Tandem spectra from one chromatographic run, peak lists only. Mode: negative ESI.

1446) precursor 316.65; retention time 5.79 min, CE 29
193.07 [2] | 231.05 [7] | 285.16 [6] | 296.49 [16] | 297.36 [100] | 298.38 [12] | 316.30 [87]

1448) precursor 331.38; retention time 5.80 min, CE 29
313.35 [100] | 314.34 [21] | 331.29 [24]

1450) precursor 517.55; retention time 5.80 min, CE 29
280.31 [2] | 341.44 [3] | 385.27 [63] | 386.42 [18] | 427.29 [100] | 428.38 [35] | 487.40 [4] | 488.38 [2] | 517.57 [5]

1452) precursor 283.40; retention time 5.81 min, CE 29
149.78 [2] | 163.07 [2] | 238.88 [5] | 240.53 [2] | 264.29 [3] | 265.37 [78] | 266.30 [29] | 283.19 [100]

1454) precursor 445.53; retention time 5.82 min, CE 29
190.90 [12] | 295.32 [5] | 313.24 [100] | 314.33 [21] | 331.30 [19] | 332.26 [5] | 415.34 [39] | 416.35 [13] | 427.46 [14] | 428.62 [5]

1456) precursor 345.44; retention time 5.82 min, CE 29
313.23 [100] | 314.31 [24] | 331.19 [26] | 332.38 [7]

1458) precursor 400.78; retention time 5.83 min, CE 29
116.80 [6] | 132.76 [6] | 142.99 [8] | 149.14 [10] | 150.62 [32] | 198.91 [6] | 255.26 [18] | 266.99 [12] | 268.93 [22] | 280.07 [12] | 283.13 [17] | 307.21 [7] | 309.90 [21] | 311.24 [62] | 322.33 [10] | 329.19 [24] | 331.41 [4] | 354.54 [22] | 356.65 [24] | 357.59 [22] | 359.27 [15] | 367.12 [5] | 369.07 [16] | 369.76 [8] | 371.59 [21] | 372.33 [6] | 373.39 [6] | 374.12 [10] | 381.52 [17] | 382.25 [8] | 383.33 [100] | 385.36 [32] | 386.65 [6] | 391.28 [7] | 400.42 [9] | 401.18 [35]

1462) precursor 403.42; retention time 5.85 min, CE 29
148.91 [10] | 313.21 [80] | 314.30 [16] | 331.32 [16] | 332.37 [4] | 387.33 [100] | 388.29 [29]

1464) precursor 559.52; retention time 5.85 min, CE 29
427.46 [100] | 428.44 [33]

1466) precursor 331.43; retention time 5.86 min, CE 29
313.34 [100] | 314.31 [23] | 331.31 [25]

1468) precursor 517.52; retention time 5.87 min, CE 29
341.35 [3] | 385.36 [68] | 386.37 [21] | 427.47 [100] | 428.45 [31] | 487.52 [3] | 501.44 [2] | 517.57 [4]

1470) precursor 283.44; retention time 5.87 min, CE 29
238.55 [6] | 255.43 [2] | 265.33 [74] | 266.28 [22] | 283.14 [100]

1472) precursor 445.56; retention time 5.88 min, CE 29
190.95 [12] | 295.31 [5] | 313.22 [100] | 314.26 [21] | 331.25 [19] | 332.39 [4] | 415.40 [38] | 416.39 [13] | 427.42 [15] | 428.41 [5]

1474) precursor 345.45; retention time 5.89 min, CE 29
313.35 [100] | 314.35 [19] | 331.38 [28] | 332.34 [6]

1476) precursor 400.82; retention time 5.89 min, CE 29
149.03 [11] | 150.73 [12] | 219.96 [11] | 227.31 [20] | 269.10 [24] | 280.22 [40] | 283.28 [26] | 291.31 [10] | 293.17 [9] | 309.44 [55] | 311.22 [100] | 325.39 [11] | 326.45 [9] | 327.41 [8] | 328.70 [10] | 331.26 [26] | 335.62 [9] | 338.38 [8] | 343.20 [14] | 352.59 [9] | 353.68 [15] | 357.39 [9] | 358.45 [25] | 359.56 [26] | 364.19 [31] | 367.19 [14] | 368.14 [19] | 369.13 [12] | 370.31 [27] | 372.72 [11] | 381.78 [21] | 383.42 [78] | 384.97 [40] | 385.66 [28] | 398.73 [9] | 400.99 [12]

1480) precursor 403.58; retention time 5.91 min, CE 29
148.86 [11] | 313.38 [80] | 314.35 [16] | 331.33 [16] | 332.40 [4] | 385.30 [2] | 387.31 [100] | 388.33 [32]

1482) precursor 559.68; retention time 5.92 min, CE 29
427.34 [100] | 428.39 [33]

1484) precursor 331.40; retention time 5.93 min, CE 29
313.33 [100] | 314.32 [23] | 331.34 [25]

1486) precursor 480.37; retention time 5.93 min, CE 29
408.54 [14] | 409.32 [100] | 410.36 [13] | 421.47 [3] | 424.25 [82] | 425.34 [18] | 437.43 [4]

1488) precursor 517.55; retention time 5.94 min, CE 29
341.53 [3] | 385.31 [73] | 386.41 [18] | 427.38 [100] | 428.37 [32] | 487.29 [5] | 488.40 [2] | 517.72 [5]

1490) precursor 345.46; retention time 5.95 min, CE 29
313.36 [100] | 314.34 [22] | 331.33 [28] | 332.31 [7]

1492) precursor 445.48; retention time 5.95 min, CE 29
191.03 [13] | 295.29 [6] | 313.29 [100] | 314.31 [20] | 331.33 [19] | 332.38 [4] | 415.41 [39] | 416.42 [12] | 427.49 [15] | 428.56 [5]

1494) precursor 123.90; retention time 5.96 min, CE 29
61.70 [35] | 79.49 [33] | 90.80 [28] | 104.88 [3] | 123.84 [100]

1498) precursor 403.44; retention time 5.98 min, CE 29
148.87 [11] | 313.31 [80] | 314.27 [19] | 331.30 [16] | 332.38 [4] | 387.25 [100] | 388.32 [32]

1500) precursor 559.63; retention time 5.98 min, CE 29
427.43 [100] | 428.46 [33]

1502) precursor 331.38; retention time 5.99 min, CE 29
313.22 [100] | 314.22 [23] | 331.22 [24]

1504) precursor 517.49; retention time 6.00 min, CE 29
341.28 [3] | 385.38 [69] | 386.39 [19] | 427.46 [100] | 428.55 [26] | 487.59 [4] | 517.47 [4]

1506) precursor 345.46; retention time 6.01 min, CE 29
313.19 [100] | 314.28 [21] | 331.27 [27] | 332.34 [7]

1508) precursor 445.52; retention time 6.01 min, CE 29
191.04 [11] | 295.30 [5] | 313.37 [100] | 314.33 [17] | 331.32 [18] | 332.37 [5] | 415.36 [37] | 416.40 [14] | 427.48 [13] | 428.46 [5]

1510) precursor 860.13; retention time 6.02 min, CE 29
561.40 [3] | 698.71 [100] | 699.69 [6] | 712.78 [8] | 713.77 [2] | 723.80 [2] | 725.38 [41] | 726.46 [8] | 727.67 [23] | 728.74 [12] | 737.69 [3] | 739.24 [3] | 769.68 [22] | 770.81 [7] | 784.06 [14] | 784.73 [31] | 796.50 [4] | 797.31 [2] | 798.91 [2] | 799.55 [3] | 840.56 [2]

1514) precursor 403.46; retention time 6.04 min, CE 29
148.86 [11] | 313.38 [80] | 314.34 [16] | 331.32 [16] | 332.38 [4] | 385.24 [2] | 387.27 [100] | 388.33 [31]

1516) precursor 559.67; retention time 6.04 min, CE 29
427.45 [100] | 428.49 [31]

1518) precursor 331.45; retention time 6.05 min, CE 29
313.36 [100] | 314.33 [21] | 331.30 [25]

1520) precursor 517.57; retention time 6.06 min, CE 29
341.40 [3] | 385.27 [64] | 386.39 [17] | 427.36 [100] | 428.41 [27] | 487.37 [3] | 488.44 [2] | 517.59 [3]

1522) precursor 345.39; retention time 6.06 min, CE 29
313.22 [100] | 314.21 [23] | 331.21 [30] | 332.26 [8]

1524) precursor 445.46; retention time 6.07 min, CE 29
191.01 [12] | 192.16 [2] | 295.36 [6] | 313.34 [100] | 314.35 [20] | 331.37 [19] | 332.47 [5] | 415.39 [40] | 416.50 [13] | 427.41 [14] | 428.40 [5]

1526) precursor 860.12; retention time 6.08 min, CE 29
599.87 [2] | 697.58 [3] | 698.64 [100] | 699.64 [14] | 712.78 [8] | 725.01 [19] | 725.63 [45] | 726.47 [5] | 727.73 [25] | 728.81 [13] | 737.78 [4] | 738.79 [2] | 768.71 [2] | 769.77 [34] | 770.84 [14] | 782.73 [3] | 783.90 [12] | 784.70 [54] | 796.65 [2] | 797.83 [4] | 798.77 [2] | 841.74 [3]

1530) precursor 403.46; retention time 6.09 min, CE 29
148.89 [12] | 313.25 [82] | 314.27 [18] | 331.28 [18] | 332.36 [4] | 387.38 [100] | 388.35 [34]

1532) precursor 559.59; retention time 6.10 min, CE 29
427.45 [100] | 428.47 [32]

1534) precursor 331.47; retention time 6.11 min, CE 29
313.21 [100] | 314.23 [23] | 331.23 [24]

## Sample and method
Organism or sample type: Nicotiana tabacum
Strain: White Burley
Method: LC-MS negative ion mode, Thermo LTQ
Material: leaf
Title: M-CMV infected Nicotiana tabacum
